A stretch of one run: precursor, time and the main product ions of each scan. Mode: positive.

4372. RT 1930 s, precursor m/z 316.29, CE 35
m/z | 相対強度
233.34 | 3
245.25 | 3
262.36 | 4
263.45 | 4
280.30 | 64
281.32 | 11
298.33 | 100
299.45 | 18

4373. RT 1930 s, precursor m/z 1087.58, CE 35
m/z | 相対強度
405.54 | 21
423.36 | 65
424.39 | 23
567.00 | 51
568.03 | 17
581.34 | 84
582.40 | 32
584.78 | 15
599.31 | 20
725.15 | 100
726.13 | 41
743.09 | 34
744.08 | 15
923.09 | 25

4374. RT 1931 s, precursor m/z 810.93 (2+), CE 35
m/z | 相対強度
666.19 | 20
680.08 | 62
681.03 | 13
722.70 | 15
736.62 | 100
737.73 | 22
787.96 | 9
788.64 | 10
793.73 | 7
1065.51 | 10
1164.58 | 20
1165.57 | 11
1221.65 | 8
1222.64 | 6

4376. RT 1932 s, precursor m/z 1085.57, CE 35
m/z | 相対強度
405.39 | 31
423.44 | 95
441.35 | 8
549.19 | 9
567.08 | 51
581.34 | 100
582.64 | 6
585.06 | 10
599.30 | 31
724.62 | 10
725.27 | 87
742.97 | 30
923.06 | 17
938.99 | 11

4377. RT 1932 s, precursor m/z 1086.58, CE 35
m/z | 相対強度
405.50 | 28
423.34 | 74
424.40 | 18
566.96 | 55
568.06 | 12
581.30 | 100
582.39 | 26
599.38 | 15
617.11 | 10
725.06 | 99
726.06 | 30
742.47 | 17
743.09 | 29
923.09 | 26

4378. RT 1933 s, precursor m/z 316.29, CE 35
m/z | 相対強度
245.34 | 3
262.40 | 6
263.36 | 3
268.46 | 4
280.30 | 75
281.41 | 13
298.37 | 100
299.37 | 18

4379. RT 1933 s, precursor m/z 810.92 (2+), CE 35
m/z | 相対強度
666.18 | 20
680.13 | 65
681.07 | 10
722.41 | 13
723.18 | 8
727.70 | 7
736.63 | 100
737.65 | 21
787.93 | 10
788.58 | 9
1065.52 | 9
1164.63 | 18
1165.65 | 13
1221.61 | 8

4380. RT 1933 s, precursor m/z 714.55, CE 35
m/z | 相対強度
516.62 | 4
534.39 | 19
573.47 | 6
696.41 | 100
697.42 | 3

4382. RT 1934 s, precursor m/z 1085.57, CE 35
m/z | 相対強度
405.41 | 17
423.39 | 66
441.21 | 9
566.44 | 12
567.12 | 21
581.38 | 100
584.52 | 4
585.25 | 5
599.39 | 18
725.23 | 80
742.96 | 30
761.04 | 9
923.13 | 15
939.13 | 12

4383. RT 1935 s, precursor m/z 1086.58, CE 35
m/z | 相対強度
405.54 | 23
423.39 | 85
424.37 | 11
566.46 | 11
567.12 | 38
567.98 | 15
581.31 | 98
582.40 | 27
599.34 | 29
725.14 | 100
726.26 | 21
742.91 | 39
743.84 | 13
923.12 | 21

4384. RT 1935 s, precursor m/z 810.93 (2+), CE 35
m/z | 相対強度
666.11 | 16
679.95 | 48
680.62 | 28
722.37 | 9
723.14 | 10
727.66 | 8
736.71 | 100
737.60 | 16
788.24 | 20
793.37 | 11
1065.65 | 10
1164.57 | 18
1165.53 | 12
1221.62 | 10

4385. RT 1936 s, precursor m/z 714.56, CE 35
m/z | 相対強度
534.40 | 17
573.52 | 6
696.37 | 100

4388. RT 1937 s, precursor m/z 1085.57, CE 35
m/z | 相対強度
365.26 | 12
405.50 | 18
422.85 | 11
423.45 | 67
441.24 | 7
567.08 | 37
581.45 | 100
585.08 | 8
599.28 | 18
724.59 | 8
725.22 | 78
743.00 | 37
923.24 | 23
966.13 | 7

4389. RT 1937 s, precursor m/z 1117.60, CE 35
m/z | 相対強度
405.47 | 29
423.43 | 100
441.24 | 7
525.17 | 6
551.33 | 6
580.78 | 10
581.40 | 74
598.52 | 12
599.33 | 15
616.94 | 14
683.36 | 17
779.19 | 8
970.57 | 10
971.25 | 40

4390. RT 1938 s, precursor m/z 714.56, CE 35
m/z | 相対強度
534.42 | 15
573.45 | 8
574.53 | 4
696.36 | 100

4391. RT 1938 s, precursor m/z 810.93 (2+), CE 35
m/z | 相対強度
665.92 | 12
666.60 | 8
679.86 | 43
680.56 | 29
722.46 | 10
723.14 | 7
736.65 | 100
737.62 | 25
788.15 | 14
793.36 | 10
1065.54 | 8
1164.58 | 21
1165.64 | 10
1221.66 | 9

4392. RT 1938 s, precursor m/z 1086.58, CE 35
m/z | 相対強度
405.33 | 21
423.43 | 98
424.52 | 22
566.92 | 58
581.28 | 76
582.48 | 21
599.25 | 37
725.11 | 100
726.32 | 25
742.70 | 27
743.53 | 20
761.09 | 12
923.15 | 27
939.12 | 20

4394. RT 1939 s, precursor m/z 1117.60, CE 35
m/z | 相対強度
365.29 | 7
405.49 | 28
421.40 | 5
423.32 | 100
441.51 | 5
525.18 | 8
581.32 | 69
598.89 | 17
599.49 | 19
617.02 | 12
683.23 | 13
778.90 | 8
790.40 | 6
971.14 | 54

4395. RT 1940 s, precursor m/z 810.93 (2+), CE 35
m/z | 相対強度
666.09 | 20
680.10 | 74
681.00 | 13
722.66 | 14
728.10 | 8
736.68 | 100
737.58 | 20
788.08 | 17
793.16 | 8
1065.39 | 9
1164.63 | 22
1165.58 | 10
1221.62 | 8
1222.56 | 7

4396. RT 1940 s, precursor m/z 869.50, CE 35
m/z | 相対強度
365.36 | 5
405.48 | 13
421.33 | 7
423.44 | 100
451.38 | 6
493.44 | 10
511.34 | 36
581.31 | 100
599.09 | 33
669.31 | 19
687.62 | 6
718.81 | 19
749.18 | 7
792.29 | 8

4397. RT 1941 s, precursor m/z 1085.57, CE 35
m/z | 相対強度
365.46 | 8
405.57 | 16
423.33 | 56
441.27 | 13
567.11 | 31
568.40 | 13
581.33 | 100
599.29 | 36
723.18 | 15
725.01 | 31
742.97 | 26
923.23 | 16
938.07 | 12
939.40 | 16

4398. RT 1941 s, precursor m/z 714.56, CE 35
m/z | 相対強度
516.40 | 3
534.35 | 21
551.95 | 3
573.49 | 7
574.51 | 4
696.39 | 100
697.45 | 3

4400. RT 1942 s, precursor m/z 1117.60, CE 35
m/z | 相対強度
365.30 | 7
405.44 | 27
421.38 | 9
423.49 | 93
441.21 | 10
525.11 | 9
581.48 | 100
599.00 | 31
599.61 | 13
683.12 | 14
700.11 | 5
763.15 | 5
779.17 | 15
971.21 | 47

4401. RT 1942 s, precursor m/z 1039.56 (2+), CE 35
m/z | 相対強度
405.57 | 95
423.41 | 100
441.42 | 28
567.09 | 64
581.39 | 50
585.30 | 41
599.23 | 32
617.15 | 35
725.11 | 99
743.02 | 45
892.39 | 32
973.16 | 83
1171.36 | 35
1338.06 | 32

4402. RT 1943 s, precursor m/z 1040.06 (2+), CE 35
m/z | 相対強度
405.38 | 21
423.38 | 95
441.21 | 21
567.06 | 56
581.49 | 91
585.16 | 40
617.29 | 29
725.13 | 100
730.88 | 31
742.66 | 37
743.42 | 20
906.67 | 26
907.36 | 26
972.76 | 26

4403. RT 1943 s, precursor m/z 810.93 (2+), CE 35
m/z | 相対強度
665.93 | 11
666.65 | 9
680.10 | 59
681.14 | 9
722.67 | 13
723.55 | 6
736.64 | 100
737.59 | 23
788.16 | 15
793.66 | 7
1065.58 | 8
1164.57 | 17
1165.63 | 11
1221.64 | 8

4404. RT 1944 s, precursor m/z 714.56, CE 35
m/z | 相対強度
516.49 | 4
534.42 | 16
573.46 | 6
696.39 | 100

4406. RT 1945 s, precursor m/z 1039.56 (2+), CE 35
m/z | 相対強度
423.45 | 100
566.65 | 20
581.23 | 73
585.02 | 21
599.03 | 24
617.21 | 54
725.12 | 56
731.02 | 19
742.73 | 43
743.35 | 23
752.21 | 15
907.25 | 20
966.09 | 15
973.17 | 46

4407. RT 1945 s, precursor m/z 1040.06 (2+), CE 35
m/z | 相対強度
405.45 | 31
423.43 | 100
441.43 | 21
567.02 | 67
581.45 | 83
584.84 | 41
599.30 | 34
617.14 | 37
725.13 | 87
731.21 | 30
743.06 | 64
760.93 | 33
907.11 | 52
972.89 | 73

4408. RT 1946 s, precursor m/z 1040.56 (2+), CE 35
m/z | 相対強度
405.36 | 27
423.45 | 100
566.94 | 44
581.32 | 76
584.65 | 22
585.35 | 20
617.24 | 33
725.20 | 81
730.98 | 41
742.45 | 27
743.10 | 85
760.98 | 43
907.02 | 57
973.17 | 42

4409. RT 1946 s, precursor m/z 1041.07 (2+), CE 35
m/z | 相対強度
423.40 | 86
441.31 | 23
567.10 | 40
581.44 | 60
584.94 | 58
599.15 | 40
725.16 | 100
726.19 | 27
731.08 | 28
743.04 | 97
761.06 | 63
888.94 | 26
906.88 | 47
972.94 | 29

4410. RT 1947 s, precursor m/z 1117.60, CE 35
m/z | 相対強度
365.48 | 10
405.45 | 22
417.44 | 15
421.78 | 11
422.90 | 10
423.52 | 54
525.32 | 11
581.50 | 100
599.22 | 39
617.02 | 17
666.26 | 10
701.59 | 10
924.98 | 14
971.17 | 42

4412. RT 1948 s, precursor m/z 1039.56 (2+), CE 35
m/z | 相対強度
405.38 | 13
423.41 | 100
567.16 | 37
581.33 | 60
599.05 | 19
617.14 | 14
725.20 | 66
731.30 | 10
742.86 | 41
743.48 | 12
761.01 | 27
888.77 | 10
906.98 | 38
972.90 | 25

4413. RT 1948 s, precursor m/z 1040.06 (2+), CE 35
m/z | 相対強度
405.45 | 23
423.35 | 100
566.85 | 57
581.41 | 98
584.62 | 27
585.30 | 27
617.14 | 29
725.12 | 72
730.85 | 30
742.27 | 23
743.21 | 59
760.94 | 34
907.07 | 31
973.25 | 22

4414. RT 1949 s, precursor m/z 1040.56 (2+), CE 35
m/z | 相対強度
423.42 | 70
441.39 | 25
566.97 | 54
581.40 | 64
585.02 | 28
725.20 | 84
730.91 | 37
742.89 | 100
760.69 | 24
761.36 | 28
893.01 | 21
906.97 | 56
972.75 | 33
973.51 | 19

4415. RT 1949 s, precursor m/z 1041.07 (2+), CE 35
m/z | 相対強度
423.32 | 97
441.29 | 28
567.05 | 57
581.41 | 85
584.93 | 56
599.21 | 37
617.00 | 26
725.24 | 98
731.18 | 30
742.98 | 100
760.98 | 54
906.95 | 81
972.98 | 54
973.75 | 24

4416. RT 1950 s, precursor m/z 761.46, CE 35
m/z | 相対強度
405.39 | 24
423.36 | 65
566.99 | 21
571.34 | 21
581.53 | 64
585.03 | 18
599.31 | 49
617.11 | 25
664.28 | 17
725.24 | 100
726.29 | 14
733.15 | 19
739.66 | 40
742.47 | 9

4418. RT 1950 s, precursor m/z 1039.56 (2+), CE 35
m/z | 相対強度
405.50 | 30
423.41 | 100
441.28 | 16
567.05 | 57
581.40 | 60
584.85 | 23
599.28 | 11
725.17 | 51
731.20 | 29
742.80 | 21
760.96 | 12
906.86 | 12
973.16 | 39
995.26 | 10

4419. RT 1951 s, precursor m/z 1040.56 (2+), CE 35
m/z | 相対強度
405.35 | 19
423.48 | 100
441.27 | 18
567.02 | 49
581.45 | 68
584.93 | 63
599.33 | 22
617.38 | 15
725.14 | 83
730.99 | 40
742.95 | 70
761.07 | 46
907.15 | 53
973.05 | 35

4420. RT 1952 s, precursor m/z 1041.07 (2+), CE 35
m/z | 相対強度
405.39 | 29
423.38 | 99
566.88 | 72
581.35 | 100
585.10 | 53
599.20 | 37
617.10 | 36
725.05 | 94
731.11 | 60
743.10 | 84
760.92 | 59
893.12 | 44
907.17 | 83
972.82 | 67

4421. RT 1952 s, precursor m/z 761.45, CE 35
m/z | 相対強度
391.32 | 18
405.44 | 33
423.41 | 54
567.38 | 22
571.70 | 37
572.47 | 11
581.48 | 64
584.97 | 17
599.34 | 67
616.96 | 15
639.88 | 13
665.49 | 11
724.99 | 100
742.39 | 17

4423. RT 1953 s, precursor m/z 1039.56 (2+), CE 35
m/z | 相対強度
423.33 | 97
566.91 | 37
581.33 | 100
585.12 | 26
599.27 | 50
617.15 | 25
725.08 | 58
730.92 | 33
742.67 | 56
893.29 | 30
906.76 | 31
907.43 | 29
973.02 | 71
1274.67 | 27

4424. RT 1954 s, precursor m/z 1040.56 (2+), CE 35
m/z | 相対強度
423.45 | 91
441.36 | 35
567.20 | 40
581.38 | 73
585.06 | 28
599.28 | 26
617.14 | 29
725.11 | 100
731.14 | 51
743.12 | 54
760.59 | 22
761.21 | 23
907.03 | 42
973.08 | 63

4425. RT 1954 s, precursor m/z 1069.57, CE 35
m/z | 相対強度
405.51 | 20
423.35 | 99
441.19 | 10
566.47 | 6
567.12 | 55
581.34 | 79
585.03 | 14
599.45 | 11
725.11 | 79
731.00 | 13
742.76 | 26
743.43 | 8
760.80 | 10
923.07 | 100

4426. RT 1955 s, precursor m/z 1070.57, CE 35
m/z | 相対強度
405.47 | 15
423.36 | 66
441.25 | 10
566.99 | 44
581.35 | 60
582.34 | 14
584.84 | 17
599.36 | 17
725.17 | 72
726.22 | 16
731.10 | 10
743.01 | 38
923.11 | 100
924.29 | 22

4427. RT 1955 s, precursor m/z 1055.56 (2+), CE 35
m/z | 相対強度
405.43 | 29
423.45 | 100
440.91 | 8
549.09 | 12
566.55 | 8
567.22 | 39
581.36 | 94
585.06 | 19
599.26 | 29
724.79 | 33
725.39 | 77
743.05 | 35
761.02 | 15
923.30 | 25

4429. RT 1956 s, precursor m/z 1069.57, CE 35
m/z | 相対強度
365.37 | 6
405.39 | 24
423.39 | 89
441.27 | 6
548.98 | 6
567.01 | 45
581.35 | 71
584.72 | 14
599.35 | 16
724.67 | 12
725.30 | 62
730.96 | 10
743.12 | 27
923.19 | 100

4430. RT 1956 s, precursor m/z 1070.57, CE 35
m/z | 相対強度
405.43 | 15
423.41 | 62
424.32 | 10
567.07 | 36
568.13 | 10
581.43 | 56
582.45 | 15
585.11 | 10
599.38 | 12
725.15 | 62
726.22 | 14
742.87 | 34
923.10 | 100
924.17 | 18

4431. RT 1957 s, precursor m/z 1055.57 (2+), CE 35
m/z | 相対強度
405.42 | 27
423.33 | 100
549.47 | 7
566.45 | 10
567.14 | 74
581.51 | 83
585.11 | 17
599.27 | 28
617.19 | 9
724.60 | 15
725.22 | 79
742.54 | 12
743.18 | 21
923.11 | 47

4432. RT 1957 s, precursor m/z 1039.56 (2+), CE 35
m/z | 相対強度
295.62 | 16
405.27 | 41
423.27 | 51
549.45 | 18
567.33 | 41
581.33 | 18
605.50 | 25
725.32 | 27
742.95 | 32
853.37 | 16
1001.45 | 100
1005.01 | 37
1331.56 | 31
1344.51 | 37

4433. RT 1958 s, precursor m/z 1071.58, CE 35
m/z | 相対強度
405.48 | 18
423.34 | 63
424.34 | 20
567.03 | 43
567.95 | 23
581.35 | 46
582.39 | 23
585.32 | 14
725.13 | 75
726.16 | 38
731.08 | 16
743.01 | 39
923.23 | 100
924.18 | 50

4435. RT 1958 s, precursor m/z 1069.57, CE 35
m/z | 相対強度
365.45 | 5
405.44 | 19
423.48 | 91
441.33 | 9
549.00 | 5
567.00 | 50
581.31 | 88
584.91 | 14
599.30 | 22
725.17 | 88
731.05 | 10
743.03 | 31
922.44 | 7
923.17 | 100

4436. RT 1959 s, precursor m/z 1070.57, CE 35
m/z | 相対強度
405.38 | 18
423.37 | 50
567.01 | 42
568.13 | 9
581.37 | 49
582.42 | 16
599.40 | 15
725.18 | 68
726.19 | 13
731.02 | 11
743.10 | 24
761.02 | 10
923.10 | 100
924.19 | 20

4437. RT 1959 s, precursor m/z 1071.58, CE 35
m/z | 相対強度
405.38 | 14
423.35 | 56
424.46 | 20
567.10 | 37
568.13 | 16
581.35 | 44
582.39 | 21
585.07 | 18
725.19 | 67
726.18 | 33
731.24 | 11
743.20 | 36
923.14 | 100
924.21 | 56

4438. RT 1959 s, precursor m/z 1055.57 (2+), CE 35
m/z | 相対強度
365.31 | 13
423.42 | 81
441.37 | 11
549.38 | 11
566.84 | 70
580.88 | 11
581.49 | 78
585.12 | 15
599.37 | 21
725.13 | 100
742.79 | 64
760.75 | 8
923.23 | 24
975.80 | 10

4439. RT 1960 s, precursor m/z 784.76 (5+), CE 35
m/z | 相対強度
765.09 | 8
944.03 | 17
951.74 | 5
953.02 | 5
956.14 | 100

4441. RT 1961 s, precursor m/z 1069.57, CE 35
m/z | 相対強度
405.52 | 21
423.39 | 100
441.14 | 10
549.07 | 5
566.52 | 16
567.19 | 44
581.44 | 95
585.02 | 19
599.33 | 17
725.12 | 97
730.94 | 12
743.08 | 34
760.84 | 8
923.05 | 96

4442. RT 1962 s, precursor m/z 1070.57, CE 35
m/z | 相対強度
405.42 | 16
423.40 | 63
424.39 | 11
567.07 | 42
581.35 | 52
582.39 | 11
584.99 | 15
599.28 | 8
725.15 | 70
726.25 | 14
743.12 | 29
760.86 | 9
923.15 | 100
924.29 | 16

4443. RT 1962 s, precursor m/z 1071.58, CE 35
m/z | 相対強度
405.42 | 13
423.34 | 49
424.34 | 17
567.01 | 38
568.06 | 16
581.39 | 49
582.41 | 20
585.07 | 14
725.15 | 66
726.21 | 31
743.09 | 25
744.11 | 14
923.13 | 100
924.18 | 49

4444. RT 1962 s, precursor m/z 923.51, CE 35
m/z | 相対強度
365.42 | 6
405.46 | 29
423.34 | 100
441.34 | 9
549.18 | 10
567.06 | 55
581.40 | 76
585.02 | 5
599.31 | 23
725.08 | 80
743.01 | 16

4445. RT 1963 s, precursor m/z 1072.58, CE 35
m/z | 相対強度
423.41 | 30
424.37 | 33
567.03 | 21
568.05 | 33
581.37 | 16
582.43 | 29
725.16 | 23
726.17 | 71
727.19 | 15
732.17 | 12
743.88 | 31
923.20 | 26
924.13 | 100
925.17 | 38

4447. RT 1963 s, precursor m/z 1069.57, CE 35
m/z | 相対強度
405.47 | 20
423.43 | 100
441.21 | 13
566.50 | 9
567.15 | 45
581.36 | 93
585.03 | 15
599.38 | 12
725.20 | 94
731.07 | 10
742.23 | 7
743.05 | 26
761.07 | 9
923.14 | 98

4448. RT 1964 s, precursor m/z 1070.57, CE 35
m/z | 相対強度
405.38 | 17
423.42 | 80
424.46 | 13
567.04 | 50
581.36 | 84
582.34 | 17
584.91 | 18
599.28 | 16
725.19 | 71
726.29 | 15
731.05 | 15
742.97 | 44
923.16 | 100
924.25 | 23

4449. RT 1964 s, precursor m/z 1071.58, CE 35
m/z | 相対強度
405.45 | 13
423.38 | 55
424.42 | 17
567.07 | 40
568.10 | 15
581.39 | 42
582.45 | 20
585.05 | 18
725.23 | 60
726.23 | 22
731.06 | 14
742.99 | 45
923.14 | 100
924.18 | 45

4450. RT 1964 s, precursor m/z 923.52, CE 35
m/z | 相対強度
365.32 | 7
405.37 | 28
423.34 | 100
441.27 | 7
549.36 | 8
566.31 | 7
567.15 | 41
581.33 | 82
584.94 | 5
599.35 | 24
725.18 | 68
743.04 | 14

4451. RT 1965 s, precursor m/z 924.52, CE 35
m/z | 相対強度
405.39 | 26
406.45 | 9
423.41 | 100
424.49 | 28
549.22 | 7
566.94 | 46
567.95 | 13
581.26 | 77
582.40 | 22
599.32 | 16
600.38 | 8
725.13 | 79
726.21 | 25
743.12 | 18

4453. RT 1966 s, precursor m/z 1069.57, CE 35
m/z | 相対強度
365.39 | 8
405.44 | 27
423.36 | 99
441.35 | 9
549.20 | 6
567.00 | 54
581.44 | 95
585.22 | 14
599.41 | 19
725.14 | 100
731.22 | 11
742.94 | 35
922.61 | 16
923.25 | 95

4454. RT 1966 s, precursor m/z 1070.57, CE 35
m/z | 相対強度
405.40 | 14
423.39 | 62
424.45 | 10
567.11 | 45
581.38 | 54
582.48 | 14
584.96 | 16
725.14 | 74
726.15 | 13
731.08 | 14
742.98 | 29
760.91 | 11
923.09 | 100
924.15 | 17

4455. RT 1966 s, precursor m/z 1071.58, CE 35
m/z | 相対強度
423.36 | 63
424.39 | 24
567.09 | 41
568.10 | 22
581.38 | 50
582.38 | 24
584.93 | 21
725.15 | 74
726.17 | 30
731.04 | 16
743.10 | 38
743.98 | 14
923.12 | 100
924.11 | 59

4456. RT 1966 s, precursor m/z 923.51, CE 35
m/z | 相対強度
365.48 | 7
405.34 | 30
423.42 | 100
441.36 | 6
548.87 | 6
549.50 | 4
566.39 | 8
567.01 | 40
581.31 | 88
584.92 | 5
599.31 | 23
725.14 | 69
743.14 | 16

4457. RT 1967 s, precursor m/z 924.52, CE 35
m/z | 相対強度
365.38 | 9
405.43 | 27
406.28 | 6
423.35 | 100
424.50 | 21
549.24 | 6
566.97 | 50
568.06 | 14
581.35 | 80
582.43 | 25
599.31 | 22
725.11 | 80
726.19 | 21
743.07 | 17

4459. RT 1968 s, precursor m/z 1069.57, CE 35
m/z | 相対強度
405.46 | 24
423.35 | 74
549.03 | 10
566.54 | 14
567.16 | 39
581.36 | 89
584.73 | 11
599.34 | 18
724.69 | 16
725.29 | 71
730.97 | 9
742.57 | 14
743.21 | 26
923.09 | 100

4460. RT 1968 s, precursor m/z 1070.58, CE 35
m/z | 相対強度
405.45 | 14
423.32 | 70
566.95 | 51
581.36 | 56
582.46 | 13
584.84 | 18
599.26 | 11
725.10 | 73
726.14 | 16
731.26 | 10
742.98 | 35
760.78 | 9
923.09 | 100
924.17 | 17

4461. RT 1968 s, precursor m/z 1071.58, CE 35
m/z | 相対強度
405.38 | 12
423.33 | 50
424.35 | 16
566.97 | 40
568.07 | 14
581.43 | 36
582.40 | 16
585.20 | 13
725.16 | 67
726.18 | 24
743.11 | 32
744.08 | 11
923.15 | 100
924.20 | 40

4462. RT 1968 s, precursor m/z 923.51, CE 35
m/z | 相対強度
365.38 | 5
405.50 | 19
423.39 | 100
441.26 | 4
549.29 | 6
567.00 | 49
581.37 | 81
585.08 | 7
599.30 | 19
725.12 | 64
743.09 | 14

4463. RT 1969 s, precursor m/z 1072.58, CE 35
m/z | 相対強度
423.32 | 34
424.35 | 35
566.95 | 18
567.95 | 38
581.54 | 26
582.43 | 36
725.26 | 33
726.17 | 65
727.17 | 18
743.06 | 14
744.06 | 33
923.32 | 22
924.16 | 100
925.15 | 32

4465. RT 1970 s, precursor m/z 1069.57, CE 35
m/z | 相対強度
365.46 | 7
405.48 | 25
423.47 | 97
441.42 | 6
549.18 | 7
566.53 | 9
567.18 | 43
581.44 | 76
584.96 | 17
599.25 | 18
725.11 | 87
731.15 | 10
742.91 | 38
923.09 | 100

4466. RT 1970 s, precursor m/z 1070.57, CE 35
m/z | 相対強度
405.42 | 15
423.36 | 66
424.43 | 10
441.27 | 10
566.99 | 48
581.40 | 62
585.05 | 14
599.32 | 10
725.18 | 72
726.30 | 14
731.06 | 12
743.00 | 31
923.12 | 100
924.24 | 15

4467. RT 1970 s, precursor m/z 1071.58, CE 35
m/z | 相対強度
423.37 | 56
424.37 | 19
567.03 | 46
568.09 | 15
581.42 | 47
582.41 | 28
584.92 | 17
725.16 | 73
726.16 | 28
731.01 | 14
742.95 | 38
744.04 | 13
923.13 | 100
924.13 | 61

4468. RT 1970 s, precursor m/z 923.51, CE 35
m/z | 相対強度
365.39 | 6
405.36 | 21
423.38 | 100
441.30 | 4
549.41 | 4
566.45 | 6
567.07 | 40
581.39 | 71
584.77 | 5
599.32 | 18
725.16 | 63
743.01 | 13

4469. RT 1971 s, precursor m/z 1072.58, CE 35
m/z | 相対強度
423.35 | 30
424.37 | 36
567.13 | 23
568.09 | 27
581.32 | 21
582.36 | 40
725.32 | 30
726.21 | 54
727.24 | 16
743.26 | 25
744.18 | 27
923.17 | 15
924.09 | 100
925.18 | 28

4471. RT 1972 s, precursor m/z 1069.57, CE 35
m/z | 相対強度
405.49 | 20
423.46 | 90
441.34 | 9
549.07 | 9
567.06 | 43
581.37 | 87
584.89 | 20
599.42 | 11
724.62 | 8
725.27 | 77
731.07 | 10
743.09 | 28
922.56 | 10
923.19 | 100

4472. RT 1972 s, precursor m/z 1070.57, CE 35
m/z | 相対強度
405.37 | 11
423.39 | 53
424.45 | 12
567.01 | 46
581.39 | 58
582.45 | 10
585.02 | 19
599.31 | 11
725.14 | 68
726.25 | 13
731.05 | 9
743.06 | 32
923.12 | 100
924.27 | 17

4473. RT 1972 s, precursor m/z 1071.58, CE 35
m/z | 相対強度
405.38 | 11
423.32 | 46
424.36 | 17
567.02 | 44
568.12 | 15
581.42 | 38
582.41 | 24
584.99 | 22
725.11 | 60
726.14 | 33
743.04 | 30
744.00 | 13
923.16 | 100
924.15 | 41

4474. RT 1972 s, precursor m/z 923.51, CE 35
m/z | 相対強度
313.38 | 3
365.45 | 10
405.49 | 27
423.38 | 100
441.41 | 5
549.12 | 5
567.01 | 48
581.34 | 83
582.35 | 4
585.14 | 5
599.41 | 24
725.12 | 66
742.64 | 5
743.24 | 14

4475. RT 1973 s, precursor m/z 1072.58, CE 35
m/z | 相対強度
423.33 | 31
424.40 | 37
567.24 | 28
568.11 | 33
581.41 | 24
582.35 | 37
725.32 | 34
726.21 | 67
727.26 | 18
743.15 | 17
744.16 | 44
923.43 | 40
924.18 | 100
925.14 | 33

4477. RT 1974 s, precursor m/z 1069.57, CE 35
m/z | 相対強度
365.38 | 6
405.49 | 26
423.32 | 92
441.20 | 9
549.00 | 5
567.03 | 55
581.38 | 92
585.12 | 15
599.25 | 13
725.11 | 84
730.99 | 8
743.11 | 32
760.67 | 6
923.03 | 100

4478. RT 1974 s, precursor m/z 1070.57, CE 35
m/z | 相対強度
405.42 | 16
423.32 | 67
424.45 | 10
566.50 | 9
567.12 | 46
581.35 | 49
582.43 | 12
585.02 | 15
599.28 | 12
725.13 | 79
726.20 | 16
743.13 | 34
923.14 | 100
924.28 | 15

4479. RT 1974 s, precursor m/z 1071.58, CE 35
m/z | 相対強度
423.36 | 46
424.45 | 21
566.94 | 45
568.07 | 14
581.32 | 39
582.39 | 23
584.94 | 16
725.09 | 68
726.15 | 25
730.95 | 12
742.93 | 38
744.00 | 13
923.11 | 100
924.10 | 47

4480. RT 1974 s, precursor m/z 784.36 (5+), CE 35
m/z | 相対強度
764.80 | 11
765.42 | 6
905.98 | 3
919.17 | 5
937.80 | 3
938.50 | 6
943.95 | 23
944.81 | 6
948.76 | 3
949.47 | 5
951.28 | 5
952.57 | 10
955.61 | 47
956.40 | 100

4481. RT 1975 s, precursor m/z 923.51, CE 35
m/z | 相対強度
365.25 | 8
403.43 | 3
405.32 | 17
423.34 | 100
424.51 | 7
441.40 | 11
549.16 | 9
567.01 | 48
581.44 | 72
582.44 | 5
599.43 | 15
725.12 | 63
726.07 | 5
743.07 | 21

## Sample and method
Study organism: Glycine max
Mass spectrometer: LTQ-FT (Thermo Fisher Scientific)
Sample: tissue: green seed; organism: Glycine max; cultivar: Kamogawashichiri
Study: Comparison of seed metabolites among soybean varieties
